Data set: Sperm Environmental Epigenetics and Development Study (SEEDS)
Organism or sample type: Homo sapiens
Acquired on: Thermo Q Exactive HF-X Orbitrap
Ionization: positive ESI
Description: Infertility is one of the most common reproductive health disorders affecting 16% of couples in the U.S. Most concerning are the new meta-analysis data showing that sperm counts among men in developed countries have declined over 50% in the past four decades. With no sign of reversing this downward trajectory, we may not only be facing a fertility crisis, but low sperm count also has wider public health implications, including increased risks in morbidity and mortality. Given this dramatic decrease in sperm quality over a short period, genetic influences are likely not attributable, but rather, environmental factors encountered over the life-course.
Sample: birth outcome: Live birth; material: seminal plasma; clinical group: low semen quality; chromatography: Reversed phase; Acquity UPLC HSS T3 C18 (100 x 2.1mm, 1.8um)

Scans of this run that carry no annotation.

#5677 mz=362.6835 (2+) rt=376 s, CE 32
86.0965:100 87.1003:4 132.1022:4 143.1175:5 171.1130:8 242.0751:3 324.1280:5 352.1207:4 354.1692:2 362.6830:6 370.1337:8 441.1687:3 452.1854:2 453.1688:4 481.1704:2 498.1915:13 554.2561:9 593.2681:3 594.2561:5 611.2770:31 612.2792:6

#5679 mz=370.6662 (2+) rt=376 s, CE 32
84.0445:4 86.0965:35 170.5492:5 212.0873:7 218.0869:7 227.0923:30 227.5907:8 241.0903:11 250.0965:5 282.6053:4 283.1058:6 291.1212:11 291.6138:38 292.1149:10 296.6043:4 305.1194:9 305.6114:28 306.1108:5 314.1240:100 314.6252:23 362.1540:9 370.6662:88

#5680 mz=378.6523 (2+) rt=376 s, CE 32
84.0446:20 86.0964:100 101.0710:24 171.1134:6 220.0738:12 226.0730:14 235.0790:14 249.0763:10 270.5973:7 290.1031:11 299.1083:20 304.0989:13 313.1050:50 313.6028:19 334.6232:6 354.0516:6 356.0925:6 363.1418:6 369.6451:10 370.1410:8 378.6513:23 467.1327:15

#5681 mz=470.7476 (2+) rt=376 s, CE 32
74.0601:47 84.0444:20 84.0808:9 101.0706:11 102.0548:13 106.0505:8 110.0709:13 140.0705:32 163.0716:7 168.0645:18 185.0927:18 203.1026:98 231.0977:55 452.7359:6 461.7413:27 462.2417:12 470.7460:31 623.3645:14 692.3798:8 710.3972:100 711.3993:31 839.4413:10

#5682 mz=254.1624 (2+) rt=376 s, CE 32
69.0700:9 70.0652:15 112.0863:11 114.1029:15 116.0845:12 145.0867:9 158.1139:34 167.1183:32 175.1187:7 180.1077:23 187.1148:16 189.1135:8 201.1144:7 214.1574:45 214.6594:9 223.1623:29 227.1485:8 236.1518:94 236.6535:20 245.1574:100 245.6588:24 254.1638:34

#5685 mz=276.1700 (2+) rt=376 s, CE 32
55.0546:22 84.0809:100 88.6451:17 119.0857:19 127.0755:29 135.0810:62 141.9257:17 208.8870:19 214.1521:46 218.8682:21 232.1626:25 235.1596:42 236.1630:20 240.1501:24 245.1664:19 249.1584:31 258.1557:86 258.6653:19 267.1649:32 335.2355:80 336.2386:20 353.2459:45

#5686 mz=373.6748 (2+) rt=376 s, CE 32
84.0450:9 84.0810:6 86.0965:100 294.1091:21 298.1255:7 299.5893:15 308.1049:25 308.6012:6 316.6213:11 317.1320:10 350.6501:16 351.1465:8 355.1638:10 364.6469:10 373.6709:39 437.2086:8 483.2194:12 566.2498:6 611.2747:18 615.2017:6 724.3641:36 725.3619:10

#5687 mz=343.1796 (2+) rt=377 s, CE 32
70.0654:6 84.0445:62 86.0965:100 101.0711:6 110.0714:20 129.0663:6 132.1020:15 159.0919:16 171.1129:15 197.1288:24 213.0970:13 228.1355:8 243.1336:18 255.1202:10 297.1574:7 302.6581:7 308.1621:6 311.6628:12 312.1698:7 315.1675:6 397.1830:11 426.1992:7

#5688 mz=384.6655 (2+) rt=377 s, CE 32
84.0441:4 86.0966:10 110.0721:6 112.3453:3 176.0678:8 289.1233:4 304.1153:4 346.1465:14 347.1430:3 369.6622:11 370.1751:4 375.6657:4 384.6645:100 407.2041:9 452.2258:8 535.2581:10 716.3340:23 717.3252:4 728.3298:5 746.3375:24 747.3284:5

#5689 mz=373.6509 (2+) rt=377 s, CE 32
84.0444:8 86.0965:100 284.1281:6 285.0992:5 293.6115:5 294.1086:27 294.6062:9 298.1227:8 299.0982:5 299.5921:8 308.1049:27 308.6078:5 316.6189:11 350.6464:18 355.1582:9 364.6463:10 437.2103:7 483.2181:10 611.2695:12 612.2858:5 724.3683:35 725.3489:6

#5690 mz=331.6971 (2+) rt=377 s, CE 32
70.0653:15 81.0701:14 84.0808:18 86.0967:33 95.0848:18 110.0717:28 112.0871:16 140.0832:12 145.0604:14 155.2198:12 156.0780:23 171.1143:23 175.1188:70 182.1180:27 272.1478:24 304.6822:28 312.1762:100 313.6883:76 314.1871:31 322.6926:69 323.1905:24

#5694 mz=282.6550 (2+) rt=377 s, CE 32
79.3658:13 110.0718:23 156.0782:15 213.1031:19 236.1701:62 236.6711:24 253.8849:31 259.1723:75 259.6786:33 268.9268:14 268.9848:16 285.0094:94 300.0616:100 301.0583:69 529.4319:12
